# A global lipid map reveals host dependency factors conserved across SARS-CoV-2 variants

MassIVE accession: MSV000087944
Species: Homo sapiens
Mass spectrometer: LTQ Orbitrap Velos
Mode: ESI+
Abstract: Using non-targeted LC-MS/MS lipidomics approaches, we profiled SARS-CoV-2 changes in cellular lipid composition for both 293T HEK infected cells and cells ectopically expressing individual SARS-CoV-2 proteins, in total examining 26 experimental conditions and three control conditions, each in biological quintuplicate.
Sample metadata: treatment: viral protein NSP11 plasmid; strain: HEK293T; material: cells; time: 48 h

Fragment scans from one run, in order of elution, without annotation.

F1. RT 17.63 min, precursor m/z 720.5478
ion at 183.9957, 999
ion at 184.9922, 286
ion at 185.9966, 118
ion at 596.4440, 37

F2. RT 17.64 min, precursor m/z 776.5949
ion at 184.0219, 211
ion at 429.1600, 204
ion at 437.2761, 269
ion at 455.3101, 222
ion at 463.2131, 244
ion at 521.2618, 106
ion at 577.4581, 873
ion at 591.4460, 888
ion at 603.5032, 999
ion at 635.4764, 188
ion at 717.3710, 140
ion at 718.4940, 570
ion at 733.4033, 563
ion at 758.8854, 148

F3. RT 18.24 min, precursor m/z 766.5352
ion at 95.0859, 33
ion at 109.1017, 29
ion at 121.1017, 30
ion at 135.1177, 31
ion at 146.9826, 999
ion at 184.0743, 624
ion at 339.2906, 63
ion at 340.2950, 89
ion at 341.2976, 44
ion at 561.4908, 395
ion at 583.4728, 828
ion at 625.5128, 214
ion at 707.4656, 242
ion at 766.5427, 87

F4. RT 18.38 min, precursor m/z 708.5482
ion at 184.0742, 999
ion at 185.0778, 253
ion at 186.0786, 120

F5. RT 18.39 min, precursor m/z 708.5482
ion at 184.0704, 999
ion at 185.0513, 300
ion at 186.0687, 149

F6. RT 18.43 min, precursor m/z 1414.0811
ion at 706.5654, 684
ion at 707.5391, 999
ion at 708.5156, 540
ion at 720.4770, 93
ion at 721.5389, 142
ion at 722.5142, 88
ion at 890.5974, 51
ion at 891.6169, 52
ion at 1355.0288, 58

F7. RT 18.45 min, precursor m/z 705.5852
ion at 184.0743, 999
ion at 185.0779, 255
ion at 186.0786, 112

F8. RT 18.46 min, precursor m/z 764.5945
ion at 184.0570, 214
ion at 524.3496, 23
ion at 579.6226, 35
ion at 591.5644, 24
ion at 623.5491, 999
ion at 706.6309, 331
ion at 746.6889, 166

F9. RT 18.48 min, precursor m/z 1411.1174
ion at 703.5825, 327
ion at 704.6321, 559
ion at 705.6071, 373
ion at 706.6227, 521
ion at 707.6016, 702
ion at 708.5876, 360
ion at 718.7064, 49
ion at 720.6075, 39
ion at 721.6210, 87
ion at 722.6484, 63
ion at 887.9633, 45
ion at 889.5773, 496
ion at 890.6608, 999
ion at 891.6471, 705

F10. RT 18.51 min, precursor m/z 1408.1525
ion at 686.5715, 35
ion at 703.5291, 630
ion at 704.6044, 999
ion at 705.5625, 522
ion at 718.6816, 24
ion at 719.5557, 42
ion at 885.2877, 27
ion at 886.6121, 418
ion at 887.6002, 709
ion at 888.6460, 490

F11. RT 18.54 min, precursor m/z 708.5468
ion at 184.0743, 999
ion at 185.0779, 274
ion at 186.0787, 129

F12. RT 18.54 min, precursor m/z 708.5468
ion at 184.0322, 999
ion at 185.0324, 324
ion at 186.0083, 139

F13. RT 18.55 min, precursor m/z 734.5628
ion at 184.0123, 999
ion at 185.0241, 290
ion at 186.0022, 129

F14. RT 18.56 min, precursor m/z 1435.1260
ion at 685.5771, 24
ion at 702.6930, 42
ion at 703.5654, 626
ion at 717.5361, 29
ion at 732.5105, 915
ion at 733.2637, 21
ion at 746.5248, 96
ion at 886.6753, 21
ion at 914.9807, 178
ion at 915.5970, 999
ion at 916.2515, 21

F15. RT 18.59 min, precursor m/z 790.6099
ion at 184.0521, 356
ion at 262.3142, 95
ion at 524.3381, 50
ion at 603.5826, 41
ion at 604.6454, 31
ion at 605.6172, 251
ion at 610.6218, 179
ion at 612.7745, 41
ion at 617.6544, 26
ion at 628.7082, 89
ion at 649.5294, 999
ion at 650.1620, 29
ion at 732.5569, 634
ion at 747.3218, 31

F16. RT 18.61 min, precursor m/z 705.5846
ion at 184.0744, 999
ion at 185.0780, 281
ion at 186.0788, 117

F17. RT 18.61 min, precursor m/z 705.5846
ion at 184.0717, 999
ion at 185.0567, 280
ion at 186.0364, 118
ion at 687.5460, 124

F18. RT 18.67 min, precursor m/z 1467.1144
ion at 732.5734, 505
ion at 733.5709, 999
ion at 734.5536, 997
ion at 735.5571, 436
ion at 746.5625, 67
ion at 747.5952, 151
ion at 748.5937, 138
ion at 749.6559, 34
ion at 915.7834, 34
ion at 916.6744, 51
ion at 917.6487, 89
ion at 918.6768, 33
ion at 1407.8905, 70

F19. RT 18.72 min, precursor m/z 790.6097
ion at 184.0257, 654
ion at 506.6074, 28
ion at 524.3349, 65
ion at 605.6132, 119
ion at 617.6182, 30
ion at 649.4982, 238
ion at 731.4379, 61
ion at 732.5391, 999

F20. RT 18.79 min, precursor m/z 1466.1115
ion at 732.5562, 623
ion at 733.5965, 999
ion at 734.6137, 600
ion at 746.6094, 100
ion at 747.6069, 144
ion at 748.6810, 94
ion at 915.6207, 31
ion at 916.7047, 80
ion at 917.6794, 40
ion at 1407.2145, 53

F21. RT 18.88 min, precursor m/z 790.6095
ion at 184.0207, 123
ion at 605.5709, 156
ion at 649.5190, 999
ion at 731.5518, 32
ion at 732.5623, 252

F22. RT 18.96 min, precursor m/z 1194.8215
ion at 563.2880, 211
ion at 619.3428, 260
ion at 675.4188, 436
ion at 729.1513, 703
ion at 731.4523, 624
ion at 784.4552, 513
ion at 785.3693, 521
ion at 787.4634, 127
ion at 840.8654, 999
ion at 843.5136, 111
ion at 895.7844, 92
ion at 897.1696, 441
ion at 899.5749, 127
ion at 953.4555, 81

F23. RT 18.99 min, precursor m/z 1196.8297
ion at 219.1756, 709
ion at 220.1791, 331
ion at 563.2307, 741
ion at 564.2343, 999
ion at 565.2371, 521
ion at 619.2943, 352
ion at 620.2971, 598
ion at 621.2998, 413
ion at 675.3563, 329
ion at 676.3598, 694
ion at 677.3627, 430
ion at 732.4222, 766
ion at 733.4261, 608
ion at 901.6149, 335

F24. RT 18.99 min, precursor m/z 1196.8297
ion at 676.4230, 488
ion at 729.2556, 563
ion at 730.2950, 714
ion at 731.3692, 697
ion at 732.4593, 678
ion at 785.3677, 653
ion at 786.2769, 883
ion at 787.3035, 639
ion at 841.2606, 639
ion at 842.2930, 999
ion at 843.3459, 576
ion at 897.2429, 397
ion at 898.3823, 550
ion at 899.4531, 319

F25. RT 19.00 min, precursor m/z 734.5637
ion at 184.0629, 999
ion at 185.0724, 284
ion at 186.0641, 122
ion at 482.3940, 26

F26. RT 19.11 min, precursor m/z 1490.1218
ion at 732.4966, 993
ion at 733.5010, 788
ion at 734.1912, 32
ion at 746.5276, 131
ion at 747.5807, 110
ion at 758.5680, 999
ion at 759.5588, 994
ion at 772.5560, 146
ion at 773.5726, 127
ion at 915.6071, 46
ion at 916.6121, 38
ion at 941.6766, 43
ion at 942.6285, 53
ion at 1432.1125, 95

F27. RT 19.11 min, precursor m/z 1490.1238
ion at 732.5186, 866
ion at 733.2418, 24
ion at 746.5739, 131
ion at 758.5439, 999
ion at 772.5686, 146
ion at 915.5024, 52
ion at 941.5667, 47
ion at 1431.0719, 54

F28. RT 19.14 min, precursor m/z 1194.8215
ion at 563.2725, 204
ion at 619.3293, 224
ion at 675.3809, 420
ion at 728.0349, 139
ion at 729.2086, 624
ion at 731.4301, 591
ion at 785.0122, 999
ion at 787.5048, 124
ion at 839.9996, 166
ion at 841.1780, 791
ion at 843.5702, 118
ion at 897.0677, 485
ion at 899.6483, 105
ion at 953.3039, 94

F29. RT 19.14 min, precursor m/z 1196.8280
ion at 219.1754, 774
ion at 563.2316, 652
ion at 564.2327, 999
ion at 565.2389, 541
ion at 619.2940, 421
ion at 620.3001, 650
ion at 621.2972, 353
ion at 676.3595, 637
ion at 677.3593, 441
ion at 732.4229, 761
ion at 733.4183, 593
ion at 788.4811, 315
ion at 789.4818, 303
ion at 901.6184, 384

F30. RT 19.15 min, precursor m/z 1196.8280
ion at 676.3195, 428
ion at 729.4634, 486
ion at 730.2946, 708
ion at 731.3284, 544
ion at 732.3930, 613
ion at 733.4044, 449
ion at 785.2523, 418
ion at 786.1489, 999
ion at 787.1619, 631
ion at 841.3823, 638
ion at 842.3837, 861
ion at 843.3302, 549
ion at 898.3688, 396
ion at 899.2902, 377

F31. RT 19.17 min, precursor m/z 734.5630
ion at 184.0860, 999
ion at 185.0927, 305
ion at 186.0668, 135
ion at 478.3271, 23

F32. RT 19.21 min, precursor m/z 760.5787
ion at 184.0385, 999
ion at 185.0449, 238
ion at 186.0514, 103

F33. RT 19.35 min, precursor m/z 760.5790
ion at 184.0744, 999
ion at 185.0780, 227
ion at 186.0787, 82

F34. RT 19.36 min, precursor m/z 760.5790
ion at 184.0255, 999
ion at 185.0209, 232
ion at 186.0075, 86
ion at 478.2394, 58
ion at 506.2557, 35
ion at 717.5117, 23

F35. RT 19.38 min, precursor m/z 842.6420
ion at 183.9863, 37
ion at 560.1226, 24
ion at 656.6511, 25
ion at 657.6262, 147
ion at 701.6619, 102
ion at 760.4462, 186
ion at 782.5734, 25
ion at 783.5703, 160
ion at 784.5891, 999
ion at 785.3333, 35

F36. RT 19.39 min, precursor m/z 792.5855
ion at 184.0456, 999
ion at 185.0418, 200
ion at 186.0410, 73
ion at 550.3873, 45
ion at 551.3450, 83
ion at 552.4230, 49
ion at 609.5856, 40
ion at 651.5030, 38
ion at 733.5208, 155

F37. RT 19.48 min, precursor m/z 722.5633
ion at 184.0743, 999
ion at 185.0779, 263
ion at 186.0787, 114
ion at 722.5602, 54

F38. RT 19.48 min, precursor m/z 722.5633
ion at 184.0615, 999
ion at 185.0757, 335
ion at 186.0695, 126
ion at 598.5370, 122
ion at 705.5665, 41

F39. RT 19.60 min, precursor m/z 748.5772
ion at 184.0743, 999
ion at 185.0778, 256
ion at 186.0787, 96
ion at 748.5757, 167

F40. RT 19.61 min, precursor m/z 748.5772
ion at 183.9808, 999
ion at 185.0140, 256
ion at 186.0211, 81
ion at 364.3005, 35
ion at 385.1810, 22
ion at 624.5881, 86
ion at 730.3968, 30

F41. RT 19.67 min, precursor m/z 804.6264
ion at 184.0957, 109
ion at 419.9366, 26
ion at 605.5714, 579
ion at 619.5931, 579
ion at 631.6310, 75
ion at 649.4962, 34
ion at 663.5085, 205
ion at 744.5919, 26
ion at 745.7615, 194
ion at 746.5710, 999
ion at 761.4776, 176
ion at 787.4870, 26

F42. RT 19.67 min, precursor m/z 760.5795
ion at 184.0743, 999
ion at 185.0780, 243
ion at 186.0787, 99
ion at 198.0899, 24

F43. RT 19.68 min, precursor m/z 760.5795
ion at 184.0481, 999
ion at 185.0380, 256
ion at 186.0450, 78
ion at 198.0887, 23
ion at 478.2087, 25
ion at 504.4442, 31
ion at 717.4784, 48

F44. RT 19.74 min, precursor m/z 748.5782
ion at 184.0744, 999
ion at 185.0780, 245
ion at 186.0788, 106

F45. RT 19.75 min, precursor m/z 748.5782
ion at 184.0144, 999
ion at 185.0309, 288
ion at 186.0935, 133
ion at 624.4871, 34

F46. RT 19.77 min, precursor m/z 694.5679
ion at 184.0742, 999
ion at 185.0778, 268
ion at 186.0786, 137

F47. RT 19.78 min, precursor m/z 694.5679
ion at 183.9999, 999
ion at 185.0071, 344
ion at 185.9974, 132
ion at 651.3965, 21

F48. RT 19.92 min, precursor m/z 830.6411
ion at 100.0104, 79
ion at 119.9523, 115
ion at 146.9835, 220
ion at 155.9912, 79
ion at 184.0743, 999
ion at 228.0920, 74
ion at 323.9912, 114
ion at 506.3673, 118
ion at 571.5572, 73
ion at 580.6821, 72
ion at 645.5895, 109
ion at 647.5035, 342
ion at 681.6951, 77
ion at 703.8400, 71

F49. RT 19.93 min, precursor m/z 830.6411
ion at 184.0542, 22
ion at 570.6682, 42
ion at 571.6972, 34
ion at 631.6970, 52
ion at 645.6758, 212
ion at 647.6904, 36
ion at 657.6544, 32
ion at 689.5690, 25
ion at 707.4619, 23
ion at 770.6116, 131
ion at 771.5986, 309
ion at 772.6174, 999
ion at 790.6306, 20
ion at 794.4388, 23

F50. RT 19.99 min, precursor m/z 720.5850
ion at 184.0743, 999
ion at 185.0779, 251
ion at 186.0787, 111

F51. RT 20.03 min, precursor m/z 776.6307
ion at 164.0092, 116
ion at 184.0744, 219
ion at 185.0779, 94
ion at 186.0787, 73
ion at 293.3059, 64
ion at 385.2756, 525
ion at 386.2791, 999
ion at 387.2821, 674
ion at 390.2786, 115
ion at 391.2819, 179
ion at 392.2850, 98
ion at 613.5256, 66
ion at 635.5037, 236
ion at 733.4803, 97

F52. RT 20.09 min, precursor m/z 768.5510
ion at 95.0860, 29
ion at 146.9826, 869
ion at 184.0744, 999
ion at 185.0780, 33
ion at 313.2755, 30
ion at 341.3068, 35
ion at 342.3105, 47
ion at 453.2404, 36
ion at 563.5063, 348
ion at 585.4886, 659
ion at 627.5297, 119
ion at 708.5064, 29
ion at 709.4831, 205
ion at 768.5464, 66

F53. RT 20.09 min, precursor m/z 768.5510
ion at 184.0552, 50
ion at 585.4907, 128
ion at 625.6000, 22
ion at 626.6574, 55
ion at 627.5721, 247
ion at 708.7336, 137
ion at 709.7560, 999

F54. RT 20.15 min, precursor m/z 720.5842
ion at 184.0744, 999
ion at 185.0779, 261
ion at 186.0788, 112

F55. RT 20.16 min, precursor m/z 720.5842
ion at 184.0386, 999
ion at 185.0368, 288
ion at 186.0382, 121

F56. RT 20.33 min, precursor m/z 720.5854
ion at 184.0744, 999
ion at 185.0780, 255
ion at 186.0787, 112
ion at 720.5823, 31

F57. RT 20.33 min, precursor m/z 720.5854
ion at 184.0520, 999
ion at 185.0498, 291
ion at 186.0587, 121

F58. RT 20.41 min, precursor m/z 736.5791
ion at 184.0745, 999
ion at 185.0780, 261
ion at 186.0788, 108

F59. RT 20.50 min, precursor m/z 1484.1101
ion at 704.5294, 447
ion at 735.5167, 999
ion at 737.8167, 289
ion at 748.7458, 352
ion at 749.7460, 793
ion at 750.5404, 346
ion at 758.6791, 233
ion at 768.5996, 364
ion at 902.0131, 417
ion at 1022.6740, 551
ion at 1117.3573, 774
ion at 1117.9855, 258
ion at 1125.7629, 784
ion at 1465.2373, 162

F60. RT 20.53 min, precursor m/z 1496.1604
ion at 734.5823, 581
ion at 735.6130, 807
ion at 736.5950, 452
ion at 748.6714, 94
ion at 749.6606, 132
ion at 750.7204, 61
ion at 760.6451, 514
ion at 761.6114, 999
ion at 762.5834, 505
ion at 774.6161, 85
ion at 775.6602, 148
ion at 776.6094, 82
ion at 944.7345, 61
ion at 1437.0802, 83
